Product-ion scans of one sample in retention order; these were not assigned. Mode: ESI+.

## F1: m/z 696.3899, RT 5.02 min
{"ms2": [[119.0839, 0.179], [127.1164, 0.167], [171.1363, 0.267], [331.1604, 0.163], [375.2043, 0.179], [388.2383, 0.163], [426.2271, 0.163], [435.2068, 0.163], [436.2330, 0.175], [536.3022, 0.171], [617.1041, 0.195], [649.3046, 0.207], [659.3544, 0.195], [681.8665, 0.167], [685.8924, 0.211], [694.1398, 0.163], [694.4020, 0.163], [696.3881, 1.000]]}

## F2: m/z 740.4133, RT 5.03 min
{"ms2": [[135.0107, 0.187], [168.8520, 0.167], [171.1407, 0.132], [206.9403, 0.119], [226.9183, 0.180], [238.8632, 0.138], [329.1967, 0.154], [342.9588, 0.138], [351.1230, 0.148], [456.8015, 0.135], [671.1199, 0.161], [674.3722, 0.360], [674.8685, 0.151], [703.3677, 0.203], [729.4107, 0.116], [737.3500, 0.116], [738.9048, 0.132], [740.4186, 1.000]]}

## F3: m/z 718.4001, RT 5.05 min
{"ms2": [[158.9614, 0.128], [220.9381, 0.171], [229.9747, 0.168], [262.1649, 0.116], [298.0517, 0.128], [307.1151, 0.138], [369.2335, 0.135], [449.8224, 0.174], [526.2695, 0.119], [582.1204, 0.205], [592.0157, 0.147], [652.3918, 0.187], [665.0601, 0.125], [674.8944, 0.131], [682.6309, 0.147], [715.7203, 0.135], [716.4020, 0.125], [718.3973, 1.000]]}

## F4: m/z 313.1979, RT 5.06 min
{"ms2": [[156.0838, 0.165], [167.1906, 0.179], [193.1323, 0.197], [205.1177, 0.158], [209.1105, 0.168], [212.2043, 0.165], [249.2540, 0.172], [252.1564, 0.158], [255.1169, 0.186], [257.1140, 0.194], [257.9444, 0.190], [271.2548, 0.186], [280.2608, 0.194], [297.2139, 0.168], [297.2448, 0.168], [298.2742, 0.197], [311.2220, 0.287], [313.1988, 1.000]]}

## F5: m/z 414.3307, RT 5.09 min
{"ms2": [[113.0716, 0.210], [130.0870, 0.284], [146.0987, 0.247], [187.1086, 0.247], [188.8879, 0.117], [228.1913, 0.241], [266.1923, 0.370], [268.2224, 0.191], [282.8802, 0.383], [283.1581, 0.142], [284.8788, 0.296], [299.1900, 0.185], [311.2832, 0.142], [412.3224, 0.204], [412.4033, 0.191], [414.3335, 1.000]]}

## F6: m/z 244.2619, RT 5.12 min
{"ms2": [[99.0451, 0.078], [133.1050, 0.058], [143.9178, 0.038], [144.1830, 0.051], [164.0683, 0.070], [185.0346, 0.061], [207.1924, 0.054], [226.2175, 0.052], [226.2474, 0.023], [227.2544, 0.061], [242.2891, 0.126], [244.2625, 1.000]]}

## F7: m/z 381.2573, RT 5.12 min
{"ms2": [[131.0031, 0.111], [152.0743, 0.114], [171.1174, 0.097], [171.1382, 0.153], [225.0306, 0.119], [256.2403, 0.075], [311.1851, 0.072], [312.9044, 0.056], [313.1931, 0.100], [322.2714, 0.086], [331.2077, 0.122], [334.1736, 0.139], [362.2681, 0.081], [365.1186, 0.072], [365.2593, 0.078], [378.2955, 0.094], [379.2452, 0.333], [381.2607, 1.000]]}

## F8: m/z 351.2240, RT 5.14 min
{"ms2": [[90.8968, 0.075], [180.9613, 0.086], [212.1003, 0.117], [238.0277, 0.065], [273.1445, 0.094], [274.9810, 0.071], [292.2531, 0.073], [294.9575, 0.098], [295.1934, 0.075], [308.1280, 0.082], [320.7444, 0.100], [334.1881, 0.094], [347.1741, 0.063], [348.9854, 0.157], [349.1424, 0.092], [349.2015, 0.063], [349.3134, 0.069], [351.2244, 1.000]]}

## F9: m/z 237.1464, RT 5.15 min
{"ms2": [[109.1010, 0.182], [154.8606, 0.144], [166.9130, 0.215], [179.1106, 0.268], [179.9159, 0.234], [203.0680, 0.234], [215.0350, 0.182], [219.2141, 0.177], [230.0928, 0.211], [235.1348, 0.268], [235.2050, 0.153], [237.1444, 1.000]]}

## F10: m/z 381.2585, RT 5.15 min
{"ms2": [[156.0741, 0.859], [209.1223, 1.000], [234.9242, 0.895], [236.0726, 0.719], [301.2183, 0.509], [311.0030, 0.526], [312.9963, 0.877], [313.2067, 0.824], [331.2299, 0.474], [336.2037, 0.737], [339.3348, 0.526], [351.1311, 0.754], [365.2103, 0.807], [373.7338, 0.544], [379.2025, 0.684], [379.2794, 0.649], [379.3414, 0.632], [379.6982, 0.772]]}

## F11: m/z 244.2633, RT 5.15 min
{"ms2": [[78.9156, 0.123], [131.1058, 0.175], [135.0526, 0.166], [161.1498, 0.175], [192.0388, 0.175], [198.1546, 0.242], [203.1105, 0.156], [225.1772, 0.213], [226.1519, 0.062], [242.1384, 0.147], [244.2622, 1.000]]}

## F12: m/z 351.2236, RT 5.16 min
{"ms2": [[150.1075, 0.127], [161.0815, 0.096], [169.0566, 0.124], [261.3152, 0.119], [272.9964, 0.104], [285.1817, 0.104], [287.1918, 0.094], [300.2828, 0.142], [308.1313, 0.096], [309.1349, 0.102], [322.7686, 0.094], [324.9857, 0.150], [333.2032, 0.107], [347.2705, 0.104], [348.9918, 0.170], [349.1981, 0.114], [349.3097, 0.091], [351.2234, 1.000]]}

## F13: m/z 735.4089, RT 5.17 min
{"ms2": [[158.9767, 0.059], [172.1420, 0.060], [236.9694, 0.060], [242.1105, 0.059], [386.0772, 0.077], [417.2196, 0.059], [512.4636, 0.075], [531.3734, 0.071], [547.5944, 0.071], [556.6341, 0.086], [560.2981, 0.059], [579.7993, 0.059], [642.6789, 0.084], [675.0919, 0.063], [687.0173, 0.065], [709.0392, 0.075], [732.3444, 0.086], [735.4138, 1.000]]}

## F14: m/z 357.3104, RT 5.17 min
{"ms2": [[148.1170, 0.325], [189.0743, 0.294], [239.8952, 0.135], [240.9197, 0.270], [288.9044, 0.238], [288.9281, 0.190], [289.1683, 0.246], [297.1971, 0.198], [300.1966, 0.389], [301.6882, 0.452], [313.1582, 0.175], [321.2436, 0.135], [341.2622, 0.365], [354.2895, 0.413], [354.9829, 0.254], [355.2079, 0.135], [355.2867, 0.317], [357.3056, 1.000]]}

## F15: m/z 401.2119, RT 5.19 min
{"ms2": [[129.0697, 0.216], [130.0549, 0.216], [171.1331, 0.169], [233.1458, 0.230], [251.0484, 0.169], [267.1774, 0.211], [272.2502, 0.169], [325.1972, 0.183], [336.1741, 0.188], [337.2917, 0.160], [354.2668, 0.188], [363.1741, 0.263], [376.1690, 0.178], [376.2076, 0.221], [383.2880, 0.479], [384.2840, 0.160], [399.1934, 0.193], [401.2135, 1.000]]}

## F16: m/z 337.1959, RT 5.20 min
{"ms2": [[99.8529, 0.108], [183.1362, 0.177], [193.7746, 0.158], [230.2738, 0.142], [232.1592, 0.050], [236.1611, 0.161], [237.1102, 0.142], [281.1224, 0.138], [290.2047, 0.138], [296.2541, 0.112], [335.2102, 0.158], [335.2422, 0.142], [337.2003, 1.000]]}

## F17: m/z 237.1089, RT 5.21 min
{"ms2": [[149.0510, 0.353], [175.9126, 0.088], [193.0606, 0.402], [194.0547, 0.323], [194.1129, 0.549], [220.1610, 0.255], [222.1886, 0.441], [235.1340, 0.333], [237.1072, 1.000]]}

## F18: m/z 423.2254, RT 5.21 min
{"ms2": [[171.1341, 0.167], [226.9517, 0.120], [285.1111, 0.141], [287.1985, 0.114], [288.9112, 0.124], [297.2451, 0.134], [297.8940, 0.114], [303.0344, 0.197], [308.9058, 0.144], [359.2141, 0.120], [361.9011, 0.117], [389.1257, 0.114], [405.2769, 0.110], [413.6579, 0.117], [421.2113, 0.134], [421.2722, 0.244], [421.3030, 0.134], [423.2288, 1.000]]}

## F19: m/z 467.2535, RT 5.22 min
{"ms2": [[142.0711, 0.107], [159.1122, 0.073], [173.0863, 0.051], [205.1237, 0.076], [239.1682, 0.078], [240.1819, 0.069], [249.1192, 0.073], [262.9264, 0.076], [327.1997, 0.060], [345.2927, 0.060], [375.2165, 0.084], [451.3482, 0.067], [452.3678, 0.069], [454.2195, 0.087], [463.7923, 0.078], [465.3108, 0.069], [465.3752, 0.071], [467.2525, 1.000]]}

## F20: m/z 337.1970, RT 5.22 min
{"ms2": [[120.9855, 0.319], [123.0521, 0.232], [140.0806, 0.333], [150.1002, 0.333], [150.1611, 0.217], [176.1053, 0.471], [195.1375, 0.225], [214.1370, 0.391], [215.1313, 0.290], [225.1443, 0.370], [239.1603, 0.377], [239.8890, 0.239], [303.9324, 0.398], [315.0030, 0.333], [335.1736, 0.254], [335.1802, 0.391], [335.2190, 0.420], [337.1963, 1.000]]}

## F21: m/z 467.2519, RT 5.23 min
{"ms2": [[208.0991, 0.066], [221.1457, 0.055], [239.1776, 0.055], [247.0973, 0.046], [250.1782, 0.060], [267.1355, 0.050], [287.1684, 0.061], [346.7776, 0.038], [355.1932, 0.045], [395.2036, 0.066], [403.2044, 0.050], [406.2034, 0.041], [430.2231, 0.045], [464.2369, 0.066], [464.7833, 0.054], [465.1953, 0.051], [465.2640, 0.050], [467.2568, 1.000]]}

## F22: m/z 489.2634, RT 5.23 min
{"ms2": [[171.1432, 0.158], [197.1306, 0.073], [218.9197, 0.056], [233.8274, 0.046], [244.8935, 0.056], [288.9215, 0.059], [308.1177, 0.068], [379.1944, 0.101], [413.7513, 0.054], [429.2701, 0.059], [440.2505, 0.049], [451.0949, 0.048], [478.2845, 0.074], [480.3062, 0.015], [486.7923, 0.069], [487.2673, 0.058], [487.3853, 0.053], [489.2678, 1.000]]}

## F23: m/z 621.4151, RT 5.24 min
{"ms2": [[200.0419, 0.116], [242.9290, 0.132], [295.0226, 0.119], [311.0172, 0.095], [322.2649, 0.130], [333.1744, 0.143], [333.2071, 0.103], [392.8214, 0.076], [407.6608, 0.078], [457.0791, 0.089], [473.1924, 0.076], [500.9368, 0.138], [555.3909, 0.078], [563.8091, 0.178], [589.3566, 0.095], [618.0206, 0.122], [618.8719, 0.130], [621.4177, 1.000]]}

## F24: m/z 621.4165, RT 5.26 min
{"ms2": [[226.0979, 0.073], [288.9179, 0.088], [289.9676, 0.098], [304.6893, 0.077], [350.0800, 0.077], [394.8907, 0.092], [407.2587, 0.098], [481.1611, 0.092], [482.2619, 0.079], [485.1466, 0.073], [491.1136, 0.090], [525.5034, 0.090], [527.9655, 0.077], [590.3030, 0.119], [618.3071, 0.077], [619.3541, 0.088], [619.3864, 0.102], [621.4171, 1.000]]}

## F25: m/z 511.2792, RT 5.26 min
{"ms2": [[260.1229, 0.258], [296.1926, 0.108], [309.2329, 0.281], [321.1436, 0.072], [365.2749, 0.270], [374.1955, 0.245], [416.2566, 0.245], [425.0164, 0.144], [430.2516, 0.216], [443.0986, 0.275], [452.2281, 0.281], [454.0880, 0.120], [473.3219, 0.174], [474.0019, 0.216], [491.3077, 0.228], [493.2596, 0.198], [509.3100, 0.186], [511.2789, 1.000]]}

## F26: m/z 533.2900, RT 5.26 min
{"ms2": [[125.1295, 0.538], [303.2146, 0.450], [320.2668, 0.550], [323.1978, 0.600], [343.1915, 0.538], [345.2668, 0.475], [376.1925, 0.513], [396.1019, 0.575], [445.2589, 1.000], [451.2086, 0.425], [487.3190, 0.425], [488.1190, 0.625], [502.0060, 0.500], [523.2974, 0.575], [524.3087, 0.513], [530.2774, 0.450], [530.8322, 0.538], [531.3172, 0.838]]}

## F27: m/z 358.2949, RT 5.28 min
{"ms2": [[129.0809, 0.075], [177.9617, 0.056], [203.1104, 0.080], [233.7664, 0.056], [254.8089, 0.080], [258.7765, 0.061], [269.0873, 0.056], [279.8060, 0.059], [286.2077, 0.079], [291.0327, 0.092], [293.1996, 0.063], [299.2247, 0.070], [312.8553, 0.105], [337.1567, 0.089], [340.3216, 0.065], [347.8344, 0.077], [356.2907, 0.084], [358.2929, 1.000]]}

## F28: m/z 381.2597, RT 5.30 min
{"ms2": [[127.9122, 0.077], [168.1727, 0.091], [176.9409, 0.081], [180.9559, 0.085], [185.9567, 0.083], [227.2126, 0.062], [267.1451, 0.068], [293.1349, 0.071], [295.1728, 0.062], [306.7495, 0.102], [333.1705, 0.062], [361.1631, 0.098], [363.2806, 0.071], [376.0613, 0.096], [378.2567, 0.070], [379.2440, 0.093], [379.7446, 0.064], [381.2616, 1.000]]}

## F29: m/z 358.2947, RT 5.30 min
{"ms2": [[112.0772, 0.091], [169.1912, 0.112], [175.1031, 0.122], [189.0141, 0.125], [217.1415, 0.109], [222.1797, 0.144], [229.1397, 0.128], [242.9226, 0.094], [260.1454, 0.128], [261.7111, 0.097], [270.1364, 0.094], [299.2256, 0.144], [311.3083, 0.100], [314.1310, 0.134], [315.0842, 0.147], [340.2702, 0.097], [356.2618, 0.144], [358.2964, 1.000]]}

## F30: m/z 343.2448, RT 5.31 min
{"ms2": [[82.1140, 0.712], [137.1376, 0.769], [138.1252, 0.712], [140.1230, 0.865], [154.1233, 0.865], [168.8393, 0.904], [194.1878, 0.769], [202.1529, 0.904], [227.2126, 1.000], [239.1559, 0.846], [241.2318, 0.846], [260.1422, 0.942], [296.8918, 0.769], [297.1731, 0.769], [320.1529, 0.692], [331.2225, 0.788], [341.1556, 0.827], [341.2629, 0.769]]}

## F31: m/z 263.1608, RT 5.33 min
{"ms2": [[194.0185, 0.354], [198.9284, 0.463], [246.1624, 0.488], [255.9092, 0.683], [261.1382, 0.354], [263.1617, 1.000]]}

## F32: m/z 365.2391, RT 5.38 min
{"ms2": [[77.9936, 0.194], [107.0896, 0.178], [114.0580, 0.157], [148.8493, 0.149], [169.0591, 0.236], [177.2004, 0.149], [205.1236, 0.186], [219.1756, 0.178], [241.0246, 0.132], [246.9375, 0.190], [297.1798, 0.149], [300.1171, 0.141], [325.1794, 0.161], [327.2283, 0.141], [345.8919, 0.116], [363.2159, 0.128], [363.2728, 0.169], [365.2440, 1.000]]}

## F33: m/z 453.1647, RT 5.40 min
{"ms2": [[133.1027, 0.060], [148.1096, 0.062], [152.1651, 0.083], [186.1300, 0.051], [201.1098, 0.050], [209.1532, 0.049], [227.1824, 0.073], [234.0919, 0.068], [249.1501, 0.072], [273.1245, 0.072], [289.1749, 0.061], [352.1720, 0.058], [363.4359, 0.054], [364.2863, 0.084], [397.2314, 0.050], [405.2526, 0.053], [433.3573, 0.066], [453.1676, 1.000]]}

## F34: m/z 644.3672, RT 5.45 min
{"ms2": [[199.1694, 0.152], [271.2825, 0.164], [288.3059, 0.167], [335.2248, 0.160], [393.2274, 0.249], [418.2284, 0.167], [480.8818, 0.230], [554.6262, 0.242], [601.3753, 0.149], [602.4594, 0.171], [613.3138, 0.190], [615.3813, 0.156], [627.3271, 0.164], [633.8583, 0.175], [640.9192, 0.212], [641.3727, 0.152], [641.8594, 0.167], [644.3653, 1.000]]}

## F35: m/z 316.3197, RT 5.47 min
{"ms2": [[75.9801, 0.049], [89.0429, 0.036], [106.0485, 0.196], [109.0989, 0.045], [114.0857, 0.049], [119.0840, 0.060], [223.9840, 0.059], [269.2636, 0.060], [269.9205, 0.042], [279.1971, 0.050], [282.2802, 0.042], [287.7924, 0.053], [300.2103, 0.048], [301.2264, 0.042], [301.2976, 0.060], [311.7228, 0.056], [313.3343, 0.042], [316.3203, 1.000]]}

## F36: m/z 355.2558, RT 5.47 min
{"ms2": [[100.1077, 0.323], [129.0657, 0.603], [130.0519, 0.309], [131.0488, 0.331], [165.0948, 0.331], [177.0919, 0.331], [209.1856, 0.338], [209.2057, 0.338], [213.1421, 0.323], [222.1470, 0.279], [267.1938, 0.265], [285.0943, 0.272], [288.1538, 0.331], [313.1370, 0.287], [316.2334, 0.419], [320.2205, 0.316], [353.2600, 0.287], [355.2570, 1.000]]}

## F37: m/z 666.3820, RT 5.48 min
{"ms2": [[289.1310, 0.212], [337.2115, 0.212], [397.2713, 0.184], [403.2440, 0.189], [407.1462, 0.259], [535.3309, 0.217], [554.9589, 0.259], [582.2891, 0.212], [601.3411, 0.222], [603.0798, 0.198], [629.2977, 0.231], [643.3681, 0.255], [656.3843, 0.193], [657.3994, 0.292], [663.1068, 0.302], [663.8937, 0.217], [664.2809, 0.264], [666.3835, 1.000]]}

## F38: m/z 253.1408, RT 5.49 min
{"ms2": [[102.0647, 0.322], [115.0401, 0.306], [150.9157, 0.322], [153.0331, 0.322], [153.0528, 0.240], [157.1201, 0.331], [181.9720, 0.372], [185.1484, 0.207], [195.1736, 0.298], [204.0561, 0.347], [219.1786, 0.446], [219.2067, 0.248], [222.7882, 0.306], [237.2115, 0.256], [249.1034, 0.306], [253.1434, 1.000]]}

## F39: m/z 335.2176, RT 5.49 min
{"ms2": [[112.0814, 0.080], [119.0862, 0.097], [144.1185, 0.085], [207.1525, 0.143], [217.1209, 0.065], [218.9666, 0.080], [221.8356, 0.056], [223.0973, 0.070], [272.8780, 0.080], [277.1456, 0.085], [295.1898, 0.085], [297.1250, 0.058], [307.1713, 0.056], [311.1783, 0.070], [317.1153, 0.077], [333.2090, 0.157], [333.2617, 0.111], [335.2170, 1.000]]}

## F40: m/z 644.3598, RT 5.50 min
{"ms2": [[107.9688, 0.145], [217.0740, 0.176], [235.1377, 0.156], [278.8613, 0.153], [293.2030, 0.164], [303.1626, 0.206], [325.1758, 0.191], [437.1802, 0.164], [457.7981, 0.168], [555.3012, 0.156], [574.9499, 0.156], [597.3115, 0.145], [597.8419, 0.145], [599.3465, 0.160], [625.3794, 0.176], [641.3508, 0.149], [642.7009, 0.149], [644.3680, 1.000]]}

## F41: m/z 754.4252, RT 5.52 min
{"ms2": [[244.9306, 0.603], [269.9565, 0.824], [303.1175, 0.677], [410.2242, 0.588], [429.2861, 0.647], [438.1963, 1.000], [535.2940, 0.691], [569.3466, 0.677], [572.2996, 0.736], [644.8654, 0.706], [688.4150, 0.618], [688.8860, 0.780], [717.3857, 0.691], [745.9800, 0.662], [750.7277, 0.912], [751.4204, 0.603], [752.4185, 0.603], [752.4796, 0.647]]}

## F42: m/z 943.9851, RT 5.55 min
{"ms2": [[217.0446, 0.114], [250.8876, 0.094], [311.1291, 0.114], [329.2440, 0.165], [360.8907, 0.153], [437.1942, 0.094], [540.0842, 0.094], [583.0384, 0.099], [665.0914, 0.108], [782.3943, 0.131], [807.9749, 0.142], [858.9873, 0.108], [867.9646, 0.111], [882.5023, 0.088], [919.4259, 0.116], [937.6138, 0.091], [941.0419, 0.099], [943.9877, 1.000]]}

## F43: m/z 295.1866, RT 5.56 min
{"ms2": [[77.9637, 0.244], [99.8788, 0.293], [158.9641, 0.398], [208.9438, 0.252], [227.0205, 0.187], [231.0325, 0.285], [239.2296, 0.276], [252.1881, 0.309], [259.1703, 0.130], [261.2182, 0.317], [276.0896, 0.398], [277.2230, 0.398], [293.1616, 0.317], [293.2079, 0.521], [295.1826, 1.000]]}

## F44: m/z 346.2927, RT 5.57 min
{"ms2": [[95.0572, 0.257], [104.0687, 0.360], [105.0541, 0.353], [107.0855, 0.375], [122.0715, 0.338], [139.1187, 0.250], [259.9431, 0.375], [278.2898, 0.390], [287.1581, 0.250], [308.2938, 0.294], [320.8939, 0.272], [327.2463, 0.228], [328.2876, 0.250], [330.2921, 0.309], [344.2330, 0.243], [344.2873, 0.213], [344.3205, 0.250], [346.2963, 1.000]]}

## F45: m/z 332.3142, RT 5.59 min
{"ms2": [[83.1162, 0.070], [122.0804, 0.097], [135.0502, 0.093], [159.9569, 0.078], [195.0040, 0.072], [254.2247, 0.099], [268.3011, 0.072], [271.2039, 0.076], [275.9277, 0.076], [297.2848, 0.109], [298.2067, 0.088], [312.2466, 0.078], [313.9688, 0.074], [314.2969, 0.141], [315.3073, 0.147], [316.3175, 0.078], [320.1529, 0.095], [332.3136, 1.000]]}

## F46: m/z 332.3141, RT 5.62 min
{"ms2": [[105.0256, 0.281], [149.0602, 0.470], [211.9697, 0.249], [228.8987, 0.180], [254.1325, 0.184], [266.2901, 0.230], [282.9408, 0.194], [285.7701, 0.161], [288.0760, 0.217], [296.3036, 0.147], [297.2965, 0.244], [312.1340, 0.184], [313.2567, 0.194], [314.3041, 0.277], [315.3047, 0.244], [330.2984, 0.175], [330.3319, 0.143], [332.3135, 1.000]]}

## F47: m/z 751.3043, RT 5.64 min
{"ms2": [[178.1316, 0.368], [278.8546, 0.376], [286.8781, 0.241], [303.1220, 0.271], [312.1411, 0.338], [336.2948, 0.286], [338.1185, 0.241], [433.2830, 0.368], [437.1945, 1.000], [438.1979, 0.850], [439.2025, 0.481], [468.2434, 0.368], [482.2575, 0.301], [503.2375, 0.308], [525.2935, 0.293], [629.3276, 0.308], [720.0620, 0.346], [736.7242, 0.346]]}

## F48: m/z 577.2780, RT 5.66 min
{"ms2": [[142.9359, 0.139], [143.0858, 0.192], [194.0962, 0.195], [202.1019, 0.152], [207.0838, 0.129], [221.9720, 0.185], [262.1492, 0.169], [265.1689, 0.169], [289.1743, 0.136], [290.1676, 0.132], [311.1240, 1.000], [312.1262, 0.374], [313.1244, 0.248], [329.1358, 0.142], [329.1611, 0.172], [333.1705, 0.149], [417.9801, 0.136], [575.2773, 0.136]]}

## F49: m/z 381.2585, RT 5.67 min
{"ms2": [[111.0408, 0.331], [121.0621, 0.303], [125.8698, 0.246], [235.2049, 0.310], [289.2563, 0.260], [311.1277, 0.303], [312.1316, 0.620], [322.2860, 0.324], [341.1372, 0.296], [343.1346, 0.669], [367.1602, 0.275], [377.7227, 0.296], [379.0971, 0.268], [379.1307, 0.268], [379.1979, 0.246], [379.2441, 0.423], [379.2504, 0.669], [381.2601, 1.000]]}

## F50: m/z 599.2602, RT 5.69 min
{"ms2": [[102.0124, 0.200], [142.9392, 0.204], [189.0932, 0.224], [227.2064, 0.168], [311.1250, 0.332], [344.0619, 0.224], [345.1334, 0.176], [449.1137, 0.208], [463.7747, 0.168], [553.5621, 0.308], [560.3399, 0.164], [561.8108, 0.192], [577.9504, 0.168], [579.0035, 0.164], [580.3068, 0.180], [586.6335, 0.216], [597.0563, 0.200], [599.2656, 1.000]]}

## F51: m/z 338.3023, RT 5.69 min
{"ms2": [[116.9843, 0.179], [138.1064, 0.162], [151.0378, 0.196], [218.0044, 0.089], [219.2138, 0.174], [225.1172, 0.153], [229.1305, 0.183], [285.7127, 0.026], [293.2130, 0.200], [297.1899, 0.200], [299.1592, 0.145], [311.1500, 0.153], [314.0320, 0.157], [318.2076, 0.098], [336.1339, 0.064], [336.2981, 0.043], [338.3003, 1.000]]}

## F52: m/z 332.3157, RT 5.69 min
{"ms2": [[232.1228, 0.454], [250.1535, 0.546], [266.2737, 0.254], [271.2462, 0.308], [278.2798, 0.369], [289.1329, 0.215], [296.3157, 0.246], [312.2517, 0.246], [314.3095, 0.223], [315.1404, 0.215], [332.3150, 1.000]]}

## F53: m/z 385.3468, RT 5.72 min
{"ms2": [[130.1570, 0.478], [136.9236, 0.336], [159.0757, 0.530], [172.9447, 0.284], [273.1736, 0.291], [287.0160, 0.261], [311.1218, 0.313], [323.1201, 0.336], [325.2831, 0.366], [341.1331, 0.328], [341.1735, 0.381], [359.1286, 0.366], [365.8224, 0.418], [366.2755, 0.321], [369.2725, 1.000], [370.2698, 0.679], [383.2661, 0.328], [383.3412, 0.269]]}

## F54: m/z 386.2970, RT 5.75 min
{"ms2": [[91.9910, 0.234], [113.0677, 0.279], [114.0728, 0.299], [117.0941, 0.260], [159.0729, 0.506], [161.0738, 0.234], [212.2072, 0.279], [223.2130, 0.279], [231.8832, 0.260], [306.8014, 0.305], [341.0964, 0.247], [368.2819, 0.273], [368.7174, 0.227], [369.2708, 1.000], [370.2937, 0.292], [384.1629, 0.480], [384.3188, 0.234], [386.2958, 0.312]]}

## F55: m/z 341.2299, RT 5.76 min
{"ms2": [[106.0540, 0.195], [107.0477, 0.138], [123.1182, 0.131], [166.0551, 0.131], [167.1366, 0.124], [189.2136, 0.181], [276.1655, 0.131], [298.7393, 0.114], [300.2273, 0.070], [301.1418, 0.117], [301.2109, 0.128], [306.1220, 0.094], [322.2428, 0.168], [323.3149, 0.097], [327.3109, 0.121], [339.2097, 0.104], [339.3041, 0.070], [341.2275, 1.000]]}

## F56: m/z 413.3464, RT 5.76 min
{"ms2": [[112.0855, 0.474], [133.0614, 0.372], [159.1221, 0.321], [177.1606, 0.365], [199.1585, 0.380], [256.2498, 0.226], [259.1990, 0.350], [260.0167, 0.263], [271.1052, 0.336], [280.2754, 0.255], [284.8521, 0.270], [309.1451, 0.277], [379.1510, 0.299], [391.1183, 0.292], [411.2443, 0.336], [411.3089, 0.285], [411.4017, 0.277], [413.3475, 1.000]]}

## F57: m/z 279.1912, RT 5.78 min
{"ms2": [[107.0895, 0.790], [119.0622, 0.629], [125.1338, 0.806], [147.1229, 0.871], [201.1493, 0.677], [221.9955, 0.758], [223.1297, 0.839], [233.0728, 0.710], [238.0549, 0.581], [254.9993, 0.597], [260.2029, 0.661], [263.2327, 0.371], [277.1414, 1.000], [277.1714, 0.484], [277.2231, 0.613]]}

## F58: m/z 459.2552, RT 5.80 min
{"ms2": [[111.0449, 0.106], [199.1705, 0.108], [217.1060, 0.099], [241.1635, 0.092], [254.1355, 0.094], [325.1396, 0.133], [348.2498, 0.118], [349.2497, 0.116], [351.2275, 0.080], [364.2367, 0.123], [377.3355, 0.089], [378.1385, 0.101], [386.8318, 0.087], [395.2028, 0.084], [419.2094, 0.082], [423.2738, 0.111], [456.2488, 0.108], [459.2556, 1.000]]}

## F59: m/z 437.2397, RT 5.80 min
{"ms2": [[119.0796, 0.124], [143.0761, 0.181], [144.9918, 0.174], [155.0660, 0.128], [177.0916, 0.167], [199.1725, 0.121], [256.9831, 0.195], [261.2119, 0.181], [304.1437, 0.149], [305.2172, 0.121], [324.2824, 0.121], [347.2292, 0.192], [360.1950, 0.142], [372.2763, 0.167], [390.3589, 0.131], [431.1143, 0.124], [435.2693, 0.248], [437.2380, 1.000]]}

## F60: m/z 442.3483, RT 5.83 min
{"ms2": [[149.1310, 0.141], [206.1537, 0.109], [305.2380, 0.155], [307.1570, 0.113], [313.1507, 0.063], [350.3105, 0.099], [365.8832, 0.106], [375.1311, 0.106], [384.2057, 0.130], [396.2123, 0.088], [422.2139, 0.102], [439.2411, 0.158], [439.3772, 0.127], [439.7631, 0.187], [440.2621, 0.151], [442.3514, 1.000]]}

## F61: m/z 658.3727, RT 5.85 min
{"ms2": [[103.0725, 0.667], [199.1670, 0.570], [227.1913, 0.462], [325.1468, 0.451], [331.2330, 0.409], [342.7415, 0.451], [413.2711, 0.527], [415.2579, 0.419], [418.3338, 0.451], [534.6168, 0.537], [540.2690, 0.548], [563.9781, 0.527], [577.4001, 0.505], [638.3815, 0.710], [647.3892, 1.000], [654.9057, 0.731], [655.8840, 0.473], [656.6437, 0.462]]}

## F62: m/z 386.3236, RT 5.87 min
{"ms2": [[184.0152, 0.308], [192.0440, 0.425], [203.9137, 0.392], [267.1479, 0.317], [272.1778, 0.358], [280.8420, 0.267], [292.2083, 0.408], [317.2106, 0.400], [322.3070, 0.350], [327.2640, 0.333], [338.9930, 0.416], [339.3195, 0.367], [344.1947, 0.300], [368.2703, 0.358], [382.4677, 0.325], [384.3105, 1.000], [384.4008, 0.258], [384.7247, 0.292]]}

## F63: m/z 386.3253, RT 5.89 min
{"ms2": [[80.1117, 0.123], [121.0948, 0.175], [189.1068, 0.045], [195.0620, 0.133], [198.2438, 0.110], [273.1867, 0.165], [288.8904, 0.123], [365.9212, 0.078], [369.2792, 0.100], [371.3628, 0.084], [383.6596, 0.133], [383.7492, 0.039], [384.1158, 0.068], [384.2563, 0.100], [384.3093, 0.152], [386.3267, 1.000]]}

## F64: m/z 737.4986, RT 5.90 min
{"ms2": [[163.0677, 0.239], [227.2015, 0.344], [351.1266, 0.206], [370.0254, 0.248], [481.2345, 0.261], [614.8515, 0.229], [623.6972, 0.266], [657.3524, 0.216], [667.0527, 0.234], [667.3612, 0.216], [675.4423, 0.216], [702.3978, 0.739], [702.9131, 0.358], [703.4180, 0.326], [703.8948, 0.216], [735.4346, 0.307], [735.9505, 0.307], [737.4992, 1.000]]}

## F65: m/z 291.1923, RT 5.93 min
{"ms2": [[163.0831, 0.127], [169.9607, 0.179], [179.2035, 0.042], [225.1649, 0.212], [234.1344, 0.160], [243.1828, 0.123], [253.1813, 0.146], [269.1229, 0.165], [272.1942, 0.222], [289.0968, 0.179], [291.1925, 1.000]]}

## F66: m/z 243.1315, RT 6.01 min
{"ms2": [[84.9938, 0.173], [111.1162, 0.179], [123.1160, 0.303], [125.0070, 0.149], [132.1035, 0.298], [149.1335, 0.262], [181.1592, 0.161], [191.1377, 0.125], [191.1763, 0.179], [200.1767, 0.238], [202.1187, 0.280], [223.9243, 0.262], [227.2004, 0.339], [241.1821, 0.190], [243.1335, 1.000]]}

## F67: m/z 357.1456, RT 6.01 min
{"ms2": [[97.0585, 0.077], [106.0766, 0.092], [129.0649, 0.090], [145.8415, 0.067], [234.0493, 0.070], [243.1291, 0.097], [253.2163, 0.070], [255.2120, 0.065], [275.2006, 0.063], [276.2350, 0.081], [307.8866, 0.069], [313.1785, 0.065], [331.1860, 0.063], [331.2114, 0.063], [336.3164, 0.069], [355.1539, 1.000], [355.2466, 0.114], [357.1453, 0.319]]}

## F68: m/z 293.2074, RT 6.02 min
{"ms2": [[133.1004, 0.270], [198.0535, 0.421], [236.0051, 0.476], [238.0608, 0.349], [251.1934, 0.246], [253.9263, 0.095], [259.2279, 0.294], [275.1808, 0.087], [275.2054, 0.365], [278.2233, 0.278], [291.1466, 0.310], [291.1942, 1.000], [293.2091, 0.802]]}

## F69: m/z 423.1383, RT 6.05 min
{"ms2": [[113.0717, 0.180], [142.9408, 0.265], [157.0825, 0.180], [273.9242, 0.201], [276.1886, 0.243], [288.9209, 0.180], [299.1488, 0.270], [328.1359, 0.185], [350.1243, 0.180], [354.8774, 0.201], [355.1557, 1.000], [355.2449, 0.201], [356.1502, 0.354], [357.1475, 0.455], [363.2535, 0.196], [411.1957, 0.281], [421.1635, 0.270], [421.2085, 0.196]]}

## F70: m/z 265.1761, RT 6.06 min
{"ms2": [[98.9805, 0.359], [139.1138, 0.164], [175.0132, 0.241], [180.9502, 0.155], [241.2684, 0.268], [261.7428, 0.209], [263.1260, 0.400], [263.1593, 0.136], [263.2008, 0.205], [265.1744, 1.000]]}

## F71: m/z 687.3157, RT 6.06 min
{"ms2": [[142.9332, 0.205], [156.9552, 0.174], [225.1827, 0.179], [227.1978, 0.232], [276.1818, 0.250], [355.1536, 0.669], [433.2698, 0.174], [449.2103, 0.232], [517.6707, 0.214], [594.0123, 0.192], [655.8632, 0.277], [658.3631, 0.174], [658.8739, 0.183], [661.0316, 0.192], [684.3945, 0.219], [685.0455, 0.254], [685.6551, 0.268], [687.3203, 1.000]]}

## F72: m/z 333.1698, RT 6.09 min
{"ms2": [[98.9756, 0.459], [186.1528, 0.051], [227.1941, 0.408], [231.1108, 0.367], [253.2179, 1.000], [253.2984, 0.153], [254.2160, 0.479], [291.2054, 0.275], [294.1711, 0.337], [312.3269, 0.408], [313.1701, 0.490], [313.2632, 0.296], [314.2680, 0.275], [316.2823, 0.439], [331.2327, 0.459]]}

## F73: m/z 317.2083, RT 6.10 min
{"ms2": [[255.1230, 0.269], [255.2374, 0.286], [257.1425, 0.187], [267.3234, 0.258], [273.1837, 0.275], [275.1903, 0.236], [298.0617, 0.187], [298.3023, 0.214], [299.1985, 1.000], [300.1988, 0.209], [301.2288, 0.187], [302.2132, 0.247], [302.3585, 0.170], [314.2079, 0.231], [315.1577, 0.214], [315.1911, 0.401], [315.2319, 0.209], [317.2045, 0.517]]}

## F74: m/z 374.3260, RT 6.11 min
{"ms2": [[121.0246, 0.527], [122.0207, 0.636], [143.0855, 0.909], [158.9588, 0.746], [243.9592, 0.764], [253.2128, 0.800], [283.1646, 0.655], [285.1407, 0.600], [297.2479, 1.000], [315.1789, 0.618], [317.2139, 0.563], [336.1408, 0.655], [337.3278, 0.618], [341.2027, 0.764], [353.1957, 0.836], [372.1762, 0.709], [372.3424, 0.491], [374.3312, 0.491]]}

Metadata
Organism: Homo sapiens
MS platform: maXis
Preparation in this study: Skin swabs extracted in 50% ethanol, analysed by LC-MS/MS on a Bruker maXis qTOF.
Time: day 10
Material: facial skin swab
Study: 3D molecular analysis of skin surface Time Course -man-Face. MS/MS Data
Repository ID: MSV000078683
